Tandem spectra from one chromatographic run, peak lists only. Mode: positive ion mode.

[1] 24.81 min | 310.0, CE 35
281.9 100 / 245.9 68 / 267.8 66 / 243.9 30 /
244.9 24 / 203.9 22 / 246.9 18 / 281.0 15 /
201.8 12 / 282.9 12 / 209.0 12 / 176.9 10 /
146.0 9 / 266.8 9 / 268.9 9 / 146.9 7 /
174.9 7 / 211.0 6

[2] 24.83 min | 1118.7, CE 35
1101.4 100 / 1085.9 63 / 1030.4 56 / 810.1 49 /
1016.0 43 / 1102.0 33 / 1043.7 31 / 666.1 30 /
912.6 30 / 965.6 27 / 920.7 25 / 941.3 25 /
951.7 25 / 893.7 24 / 1071.5 24 / 986.8 23 /
1078.7 23 / 756.7 22

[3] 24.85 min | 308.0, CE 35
280.0 100 / 244.0 91 / 145.9 83 / 265.8 65 /
201.9 34 / 143.9 25 / 245.0 20 / 144.9 16 /
209.0 15 / 175.0 14 / 281.0 8 / 266.9 7 /
208.0 6 / 146.9 5 / 266.7 5 / 202.9 4 /
237.8 4 / 290.0 4

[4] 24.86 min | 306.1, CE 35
143.9 100 / 280.0 17 / 243.9 15 / 144.9 6 /
201.9 5 / 265.8 4 / 208.9 3 / 287.9 2 /
245.0 2

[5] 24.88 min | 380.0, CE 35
311.9 100 / 310.9 42 / 312.9 14 / 309.9 14

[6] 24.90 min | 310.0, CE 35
281.9 100 / 267.9 70 / 246.0 67 / 243.9 37 /
203.9 27 / 245.0 23 / 246.9 18 / 201.9 13 /
280.9 12 / 209.0 11 / 282.9 10 / 268.8 10 /
266.9 7 / 176.9 6 / 202.9 6 / 174.8 5 /
208.0 5 / 145.9 5

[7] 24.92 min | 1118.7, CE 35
1101.4 100 / 1101.0 68 / 1101.6 63 / 1050.4 52 /
1062.5 34 / 811.2 30 / 665.1 27 / 811.3 27 /
1081.9 24 / 1068.2 22 / 921.8 22 / 1085.2 21 /
681.2 20 / 1098.9 18 / 1037.0 18 / 810.6 15 /
1056.9 15 / 1015.8 13

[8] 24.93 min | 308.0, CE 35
244.0 100 / 279.9 99 / 265.9 63 / 146.0 38 /
201.9 35 / 245.0 28 / 280.9 17 / 174.9 15 /
209.0 14 / 145.0 9 / 267.0 8 / 266.8 8 /
144.0 7 / 237.9 6 / 208.0 6 / 180.0 5 /
223.0 3 / 281.9 3

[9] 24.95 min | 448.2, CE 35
259.1 100 / 301.1 65 / 284.0 55 / 430.1 44 /
406.1 40 / 319.1 33 / 431.0 26 / 302.0 21 /
260.1 17 / 277.1 12 / 407.1 11 / 388.1 9 /
284.9 7 / 285.1 7 / 402.1 5 / 320.1 5 /
413.0 5 / 432.1 5

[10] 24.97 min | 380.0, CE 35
311.9 100 / 310.9 38 / 312.8 12 / 309.9 12

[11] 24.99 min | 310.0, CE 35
282.0 100 / 246.0 64 / 267.8 62 / 244.0 31 /
203.8 22 / 245.0 18 / 280.9 17 / 282.9 14 /
201.9 12 / 247.0 12 / 246.8 10 / 266.9 8 /
209.0 8 / 268.9 7 / 176.9 7 / 210.0 6 /
239.9 6 / 174.9 5

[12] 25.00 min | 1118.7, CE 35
1101.3 100 / 1089.5 70 / 1085.3 45 / 1100.9 34 /
1015.8 30 / 1053.4 29 / 822.3 27 / 897.2 26 /
792.0 24 / 950.7 23 / 1076.8 22 / 944.1 22 /
972.4 22 / 1078.1 22 / 927.9 21 / 874.2 19 /
963.9 18 / 1081.6 18

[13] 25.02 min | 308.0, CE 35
279.9 100 / 244.0 98 / 265.8 67 / 201.9 36 /
245.0 32 / 174.8 12 / 280.9 11 / 209.0 11 /
266.8 8 / 207.9 8 / 237.8 6 / 146.0 6 /
203.0 4 / 245.9 3 / 180.0 3 / 261.2 3 /
202.7 2 / 222.9 2

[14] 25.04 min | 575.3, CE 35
413.2 100 / 395.1 96 / 455.1 27 / 414.3 20 /
414.1 17 / 544.3 17 / 396.1 15 / 531.8 13 /
456.2 13 / 557.2 10 / 553.6 9 / 377.3 8 /
537.1 8 / 533.6 8 / 563.6 8 / 498.3 8 /
529.7 8 / 377.0 8

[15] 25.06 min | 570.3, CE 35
541.3 100 / 541.7 65 / 542.2 26 / 561.3 19 /
211.1 19 / 229.1 18 / 390.9 10 / 558.5 9 /
542.9 9 / 390.6 9 / 491.7 9 / 373.0 8 /
482.7 8 / 539.7 7 / 535.0 7 / 492.2 7 /
482.9 7 / 552.8 6

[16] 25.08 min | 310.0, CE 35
281.9 100 / 245.9 65 / 267.8 56 / 243.9 29 /
203.8 24 / 244.9 20 / 283.0 15 / 246.9 14 /
201.9 12 / 209.0 10 / 280.9 9 / 176.9 8 /
266.9 7 / 174.9 7 / 211.0 6 / 268.8 5 /
180.0 5 / 210.1 5

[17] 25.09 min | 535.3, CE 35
211.1 100 / 193.0 38 / 373.1 25 / 212.1 17 /
524.5 12 / 281.0 10 / 516.7 9 / 175.0 9 /
518.8 9 / 518.5 7 / 324.8 7 / 386.7 7 /
503.2 7 / 310.1 6 / 512.9 6 / 355.1 6 /
518.3 6 / 163.0 5

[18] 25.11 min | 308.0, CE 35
280.0 100 / 244.0 84 / 265.9 55 / 201.9 28 /
244.9 20 / 175.0 12 / 281.0 11 / 209.0 9 /
208.0 8 / 266.8 7 / 246.0 4 / 179.9 4 /
237.9 4 / 203.1 2

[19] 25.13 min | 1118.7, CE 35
1101.2 100 / 1042.5 89 / 1007.6 78 / 1040.8 77 /
1100.3 69 / 954.8 67 / 842.6 65 / 1101.3 60 /
1104.9 51 / 944.8 49 / 599.2 49 / 680.9 49 /
1040.0 46 / 458.9 45 / 1096.8 43 / 1041.6 38 /
577.7 38 / 707.3 37

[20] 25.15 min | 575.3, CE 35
413.1 100 / 395.2 87 / 396.2 24 / 455.0 20 /
414.0 18 / 455.2 18 / 414.3 12 / 397.1 12 /
377.2 10 / 357.3 9 / 534.7 8 / 513.7 7 /
455.5 7 / 415.2 7 / 557.4 7 / 328.9 5 /
457.1 5 / 446.8 5

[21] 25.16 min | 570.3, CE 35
541.2 100 / 541.8 77 / 542.1 26 / 211.1 24 /
561.2 22 / 229.0 21 / 390.7 19 / 534.9 11 /
372.9 11 / 539.3 10 / 491.7 9 / 542.8 9 /
561.8 7 / 505.6 7 / 408.1 6 / 539.8 6 /
552.6 6 / 543.1 6

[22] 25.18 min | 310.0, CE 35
281.9 100 / 245.9 79 / 267.8 63 / 244.0 38 /
203.9 27 / 244.9 20 / 282.9 15 / 280.9 15 /
247.0 14 / 201.9 13 / 246.7 12 / 176.9 11 /
266.9 10 / 209.0 10 / 176.8 8 / 268.8 7 /
202.9 5 / 210.0 5

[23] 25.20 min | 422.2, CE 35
242.9 100 / 404.6 50 / 225.0 26 / 207.1 5 /
382.0 5 / 403.1 5 / 410.1 4 / 398.3 4 /
381.0 4 / 398.1 3 / 398.9 3 / 384.9 3 /
147.1 2 / 376.9 2 / 296.1 2 / 409.3 2 /
410.9 2 / 259.0 2

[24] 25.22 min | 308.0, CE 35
244.0 100 / 279.9 91 / 265.8 63 / 202.0 36 /
245.0 20 / 280.9 13 / 266.9 11 / 174.9 11 /
208.9 9 / 237.9 8 / 209.1 8 / 208.0 8 /
245.9 6 / 203.0 5 / 180.0 4 / 267.8 3 /
215.9 3 / 222.8 3

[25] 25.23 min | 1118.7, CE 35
1101.5 100 / 1099.6 33 / 980.5 29 / 1037.7 26 /
1080.3 25 / 973.1 22 / 937.0 22 / 811.8 21 /
1054.4 21 / 1099.2 20 / 905.9 19 / 810.8 17 /
596.8 17 / 486.2 17 / 647.0 16 / 1038.2 16 /
842.4 16 / 1011.7 13

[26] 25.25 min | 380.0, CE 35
311.9 100 / 310.9 44 / 312.8 14 / 309.9 12 /
336.0 3 / 370.5 2

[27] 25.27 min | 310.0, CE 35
281.9 100 / 246.0 74 / 267.8 64 / 243.9 28 /
245.0 24 / 203.9 20 / 246.9 19 / 280.9 13 /
282.9 13 / 201.9 12 / 176.9 10 / 209.0 10 /
268.9 8 / 208.0 8 / 266.9 7 / 210.9 6 /
174.9 5 / 210.0 5

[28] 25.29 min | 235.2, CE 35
86.0 100 / 86.9 6

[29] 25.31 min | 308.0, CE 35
280.0 100 / 244.0 97 / 265.8 73 / 245.0 42 /
201.9 40 / 209.0 15 / 174.9 14 / 280.9 12 /
208.0 10 / 180.0 7 / 266.8 6 / 215.9 5 /
246.0 4 / 237.9 4 / 202.9 4 / 203.1 3 /
222.9 3 / 281.9 2

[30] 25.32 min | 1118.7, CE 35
1101.7 100 / 1101.5 77 / 822.9 69 / 1021.4 67 /
931.7 66 / 1044.9 62 / 1083.0 61 / 1101.1 57 /
1039.1 51 / 1099.4 50 / 1100.6 46 / 829.2 45 /
662.6 44 / 1052.6 44 / 1100.0 42 / 730.9 41 /
830.8 39 / 824.8 39

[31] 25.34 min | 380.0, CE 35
311.9 100 / 310.9 44 / 312.8 13 / 309.9 10 /
336.0 6

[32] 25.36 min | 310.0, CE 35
281.9 100 / 246.0 72 / 267.8 66 / 203.9 28 /
243.9 27 / 245.0 26 / 246.9 17 / 280.9 15 /
201.9 14 / 282.9 13 / 209.0 11 / 268.9 11 /
176.8 9 / 266.9 7 / 224.9 6 / 211.0 5 /
210.0 5 / 207.9 5

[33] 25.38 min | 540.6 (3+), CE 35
736.2 100 / 736.8 89 / 737.3 31 / 509.7 14 /
491.5 14 / 737.7 13 / 491.1 11 / 525.9 7 /
497.6 6 / 525.3 6 / 491.9 6 / 525.6 6 /
490.8 6 / 582.6 6 / 498.0 5 / 680.2 4 /
679.6 4 / 456.1 4

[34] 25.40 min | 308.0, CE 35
279.9 100 / 244.0 94 / 265.9 76 / 201.9 36 /
244.9 27 / 209.0 13 / 281.0 13 / 174.8 13 /
266.9 9 / 208.0 9 / 280.7 8 / 202.9 7 /
297.9 6 / 180.0 6 / 281.9 4 / 222.8 4 /
245.9 4 / 215.9 3

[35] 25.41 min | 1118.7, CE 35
1020.9 100 / 1100.9 87 / 1101.3 80 / 1101.6 55 /
1082.0 47 / 1099.4 43 / 961.7 36 / 830.3 34 /
646.9 33 / 1034.5 32 / 837.2 31 / 786.9 31 /
804.1 31 / 883.1 30 / 988.4 30 / 941.8 29 /
829.6 29 / 1043.2 29

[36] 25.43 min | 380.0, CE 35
311.9 100 / 310.9 37 / 309.9 12 / 312.9 11 /
336.0 2

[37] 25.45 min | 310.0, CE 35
281.9 100 / 246.0 76 / 267.8 66 / 244.0 28 /
246.9 22 / 245.0 21 / 203.8 21 / 176.9 14 /
201.8 13 / 280.9 13 / 268.9 10 / 209.0 10 /
282.9 9 / 266.8 9 / 211.0 7 / 207.9 6 /
174.9 6 / 202.8 5

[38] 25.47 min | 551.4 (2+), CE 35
778.1 100 / 324.1 89 / 324.3 86 / 631.8 66 /
690.3 62 / 779.2 46 / 533.1 30 / 746.8 26 /
575.2 26 / 701.2 24 / 988.3 22 / 686.7 21 /
425.5 20 / 989.5 20 / 494.5 19 / 681.2 18 /
210.1 18 / 219.9 18

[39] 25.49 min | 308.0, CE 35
279.9 100 / 244.0 80 / 265.9 58 / 201.9 33 /
245.0 24 / 280.9 13 / 209.0 12 / 174.9 10 /
207.9 9 / 266.9 7 / 180.0 4 / 202.9 4 /
237.9 3 / 215.9 3 / 222.9 2 / 246.0 2

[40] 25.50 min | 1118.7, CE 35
1101.3 100 / 1060.7 97 / 1084.6 78 / 1038.0 71 /
829.4 49 / 1101.8 42 / 970.9 37 / 849.9 35 /
1029.0 35 / 841.4 34 / 875.5 33 / 1073.8 32 /
1086.3 31 / 1031.5 29 / 829.3 28 / 774.1 28 /
1093.8 27 / 785.2 24

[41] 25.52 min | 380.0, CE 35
311.9 100 / 310.9 37 / 312.8 16 / 309.9 10

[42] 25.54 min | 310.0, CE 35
281.9 100 / 246.0 66 / 267.9 62 / 244.0 27 /
203.9 21 / 245.0 19 / 246.9 17 / 281.0 16 /
282.9 14 / 176.9 11 / 201.9 10 / 266.8 8 /
267.0 7 / 268.9 6 / 208.9 6 / 208.1 5 /
207.9 5 / 174.8 5

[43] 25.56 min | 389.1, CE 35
303.9 100 / 213.9 79 / 316.9 51 / 218.9 40 /
201.0 32 / 189.0 24 / 304.9 9 / 231.9 8 /
203.1 7 / 231.7 6 / 128.9 5 / 214.9 5 /
317.9 4 / 219.8 4 / 300.2 4 / 371.1 4 /
220.1 3 / 299.9 3

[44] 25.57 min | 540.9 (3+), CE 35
736.4 100 / 736.7 88 / 737.3 43 / 491.4 19 /
491.1 14 / 510.9 12 / 509.6 12 / 525.5 8 /
737.8 8 / 510.0 8 / 510.2 7 / 497.6 6 /
612.8 6 / 613.2 5 / 582.6 5 / 679.8 5 /
613.4 5 / 510.5 5

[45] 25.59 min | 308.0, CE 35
279.9 100 / 244.0 97 / 265.9 72 / 201.9 40 /
245.0 23 / 174.9 12 / 209.0 12 / 280.9 11 /
207.9 10 / 266.8 9 / 237.8 6 / 180.0 5 /
215.9 5 / 202.9 4 / 222.9 3 / 245.9 2

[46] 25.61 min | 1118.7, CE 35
1101.2 100 / 1101.5 84 / 842.7 39 / 1031.3 39 /
810.4 34 / 1099.5 32 / 1101.7 31 / 1099.4 30 /
1000.2 29 / 1043.1 28 / 1100.3 26 / 926.8 24 /
727.8 24 / 971.9 23 / 938.7 23 / 597.3 23 /
802.4 20 / 844.0 20

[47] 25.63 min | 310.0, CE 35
281.9 100 / 246.0 73 / 267.8 66 / 244.0 35 /
203.9 28 / 245.0 25 / 246.9 16 / 281.0 15 /
201.9 14 / 176.9 11 / 282.9 11 / 266.9 10 /
209.0 10 / 268.9 8 / 208.0 7 / 210.1 7 /
202.9 5 / 174.9 5

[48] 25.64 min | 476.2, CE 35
146.9 100 / 296.7 94 / 279.0 35 / 390.1 9 /
457.1 5 / 440.5 5 / 165.0 5 / 440.8 4 /
295.5 4 / 300.0 4 / 430.8 4 / 295.6 4 /
459.1 4 / 458.6 4 / 297.7 4 / 430.5 4 /
302.0 3 / 458.0 3

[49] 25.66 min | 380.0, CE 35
311.9 100 / 310.9 37 / 310.0 12 / 312.9 11

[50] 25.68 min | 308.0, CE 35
279.9 100 / 244.0 96 / 265.9 61 / 201.9 36 /
245.0 29 / 174.9 10 / 266.9 10 / 280.9 10 /
209.0 10 / 207.9 9 / 180.0 5 / 237.9 4 /
215.8 4 / 202.9 4 / 222.9 3 / 210.0 2

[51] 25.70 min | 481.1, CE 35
463.1 100 / 349.0 64 / 439.9 39 / 464.0 20 /
419.1 15 / 448.0 10 / 435.0 9 / 350.0 9 /
438.9 6 / 440.9 6 / 457.4 4 / 449.0 4 /
319.0 3 / 420.1 3 / 435.9 3 / 301.0 3 /
436.1 3 / 457.8 2

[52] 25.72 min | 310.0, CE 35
281.9 100 / 246.0 64 / 267.9 57 / 243.9 30 /
203.9 19 / 245.0 16 / 247.0 16 / 201.9 13 /
281.0 12 / 283.0 12 / 208.9 11 / 176.8 11 /
268.8 6 / 266.8 6 / 207.9 5 / 209.9 5 /
239.9 4 / 175.0 4

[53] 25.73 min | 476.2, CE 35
296.6 100 / 146.9 90 / 279.0 28 / 458.8 14 /
440.5 8 / 458.3 7 / 465.7 7 / 457.0 6 /
468.1 5 / 466.0 5 / 457.9 5 / 440.9 4 /
261.0 4 / 389.9 4 / 431.2 4 / 302.1 3 /
165.0 3 / 147.9 3

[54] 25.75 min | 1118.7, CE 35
1101.2 100 / 1101.5 90 / 913.3 72 / 1101.0 63 /
1065.1 47 / 937.6 44 / 1100.3 39 / 1099.2 38 /
1099.6 38 / 905.9 34 / 968.8 30 / 794.3 28 /
1101.8 28 / 1069.2 25 / 920.3 25 / 663.2 25 /
832.3 25 / 1100.7 23

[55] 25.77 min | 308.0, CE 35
279.9 100 / 244.0 91 / 265.8 69 / 201.9 45 /
245.0 32 / 209.0 16 / 174.9 15 / 280.9 10 /
266.8 9 / 208.1 6 / 146.9 5 / 245.9 5 /
202.8 4 / 216.0 4 / 237.9 4 / 180.0 3 /
281.9 3 / 246.2 3

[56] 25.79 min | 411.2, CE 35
353.1 100 / 354.1 21 / 202.9 7 / 231.1 6

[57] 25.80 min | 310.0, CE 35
281.9 100 / 245.9 62 / 267.8 52 / 243.9 29 /
244.9 18 / 203.9 18 / 247.0 16 / 282.9 13 /
280.9 13 / 146.9 11 / 176.9 8 / 201.9 8 /
208.0 8 / 209.0 8 / 266.8 7 / 268.9 6 /
209.9 5 / 174.9 4

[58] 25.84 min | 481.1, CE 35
439.8 100 / 349.0 63 / 463.1 48 / 464.1 13 /
350.0 13 / 438.8 13 / 440.8 12 / 173.0 11 /
457.3 11 / 457.6 10 / 463.8 10 / 319.0 8 /
331.0 7 / 436.1 6 / 418.9 5 / 442.8 5 /
441.8 5 / 470.8 4

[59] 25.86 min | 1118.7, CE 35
1072.8 100 / 985.5 100 / 1010.8 61 / 1101.1 60 /
1101.4 50 / 1101.6 47 / 666.1 45 / 822.3 34 /
663.2 33 / 889.5 32 / 765.8 31 / 1087.4 30 /
930.1 27 / 758.3 27 / 690.7 27 / 889.6 27 /
799.4 26 / 1098.9 26

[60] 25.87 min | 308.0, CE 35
244.0 100 / 280.0 100 / 265.9 68 / 201.9 40 /
245.0 24 / 281.0 13 / 174.8 12 / 207.9 11 /
266.9 10 / 209.0 8 / 180.0 6 / 237.9 4 /
215.9 4 / 246.0 3 / 146.8 3 / 222.8 3 /
203.0 3 / 237.7 3

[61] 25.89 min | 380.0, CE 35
311.9 100 / 310.9 39 / 312.9 12 / 309.9 10

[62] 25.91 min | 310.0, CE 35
281.9 100 / 246.0 71 / 267.9 61 / 244.0 33 /
245.0 22 / 203.9 21 / 247.0 20 / 282.9 14 /
280.9 12 / 201.9 12 / 176.9 11 / 266.9 9 /
209.0 9 / 268.9 8 / 208.0 7 / 210.0 6 /
174.9 6 / 147.0 4

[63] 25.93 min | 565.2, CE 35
227.0 100 / 388.9 38 / 191.0 27 / 546.9 16 /
388.6 16 / 209.0 16 / 534.1 11 / 548.3 11 /
553.8 11 / 522.8 10 / 549.1 10 / 228.0 9 /
546.5 8 / 476.1 8 / 523.0 8 / 518.9 8 /
534.8 8 / 476.5 7

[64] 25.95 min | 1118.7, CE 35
1101.2 100 / 1100.8 52 / 1085.7 38 / 1098.7 35 /
988.5 33 / 1099.4 28 / 1072.5 27 / 1086.6 27 /
951.5 25 / 1097.9 25 / 1033.7 23 / 1102.3 22 /
1082.4 21 / 745.7 20 / 1082.1 19 / 1004.6 19 /
1080.9 19 / 889.5 18

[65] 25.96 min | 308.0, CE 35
279.9 100 / 244.0 92 / 265.9 73 / 201.9 30 /
245.0 24 / 280.9 12 / 209.0 10 / 174.9 10 /
266.8 8 / 208.0 7 / 180.0 5 / 222.9 5 /
237.7 4 / 245.9 4 / 203.0 3 / 281.8 3 /
261.0 3 / 237.9 2

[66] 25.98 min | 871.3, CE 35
439.0 100 / 440.0 11 / 276.9 8 / 287.0 4 /
853.3 3 / 853.9 3 / 432.9 3 / 852.7 3 /
829.8 2 / 858.6 2 / 821.2 2 / 829.3 2 /
258.9 2

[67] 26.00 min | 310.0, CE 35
281.9 100 / 267.9 60 / 246.0 60 / 243.9 30 /
203.9 24 / 245.0 20 / 281.0 16 / 247.0 16 /
201.8 12 / 268.9 11 / 282.9 10 / 208.0 8 /
209.0 7 / 176.9 6 / 210.0 6 / 211.0 5 /
266.6 5 / 239.9 5

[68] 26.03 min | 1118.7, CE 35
1101.3 100 / 810.9 60 / 1083.8 50 / 1097.8 37 /
1030.5 36 / 1097.2 36 / 810.4 32 / 1087.8 30 /
1031.2 30 / 811.7 29 / 1092.9 28 / 1099.2 27 /
1059.5 27 / 1097.5 26 / 1081.9 25 / 892.4 24 /
971.1 23 / 1100.3 23

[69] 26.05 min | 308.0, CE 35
280.0 100 / 243.9 98 / 265.8 69 / 201.9 37 /
245.0 29 / 280.9 15 / 174.9 12 / 209.0 11 /
208.0 10 / 266.9 7 / 202.9 5 / 179.9 4 /
237.9 4 / 216.0 3 / 222.9 3 / 261.0 2

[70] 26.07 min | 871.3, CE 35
439.1 100 / 440.0 13 / 276.9 7 / 277.1 7 /
852.3 6 / 853.3 4 / 853.6 4 / 852.9 4 /
829.7 4 / 853.7 3 / 823.0 3 / 850.2 3 /
854.2 3 / 821.7 2 / 433.0 2 / 829.9 2 /
830.4 2 / 819.0 2

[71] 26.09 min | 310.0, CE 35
281.9 100 / 267.8 62 / 245.9 58 / 244.0 32 /
203.9 25 / 244.9 21 / 246.9 20 / 176.9 16 /
280.9 14 / 201.9 13 / 282.9 12 / 266.8 9 /
268.8 7 / 209.0 6 / 208.0 6 / 224.8 6 /
211.0 5 / 210.0 5

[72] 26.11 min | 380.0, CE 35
311.9 100 / 310.9 39 / 312.9 13 / 309.9 12

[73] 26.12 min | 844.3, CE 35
412.0 100 / 286.9 12 / 413.0 8 / 433.0 8 /
833.6 7 / 432.6 4 / 682.8 4 / 808.4 4 /
809.0 4 / 250.0 4 / 768.2 4 / 810.5 3 /
811.2 3 / 824.9 3 / 593.9 3 / 827.2 3 /
766.7 3 / 594.1 3

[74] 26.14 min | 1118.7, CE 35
1101.2 100 / 1101.4 77 / 893.3 42 / 1047.1 37 /
1099.5 37 / 1044.3 35 / 905.3 33 / 1069.2 26 /
872.5 24 / 810.3 22 / 475.2 22 / 657.6 21 /
1100.7 20 / 1007.4 20 / 1100.4 19 / 1090.5 18 /
509.1 18 / 1016.1 17

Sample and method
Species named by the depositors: Lotus japonicus
Acquired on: LTQ-FT (Thermo Fisher Scientific)
Sample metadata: ecotype: B-129; organism: Lotus japonicus; tissue: leaf
Study: Metabolic profiling of flavonoids in Lotus japonicus
Repository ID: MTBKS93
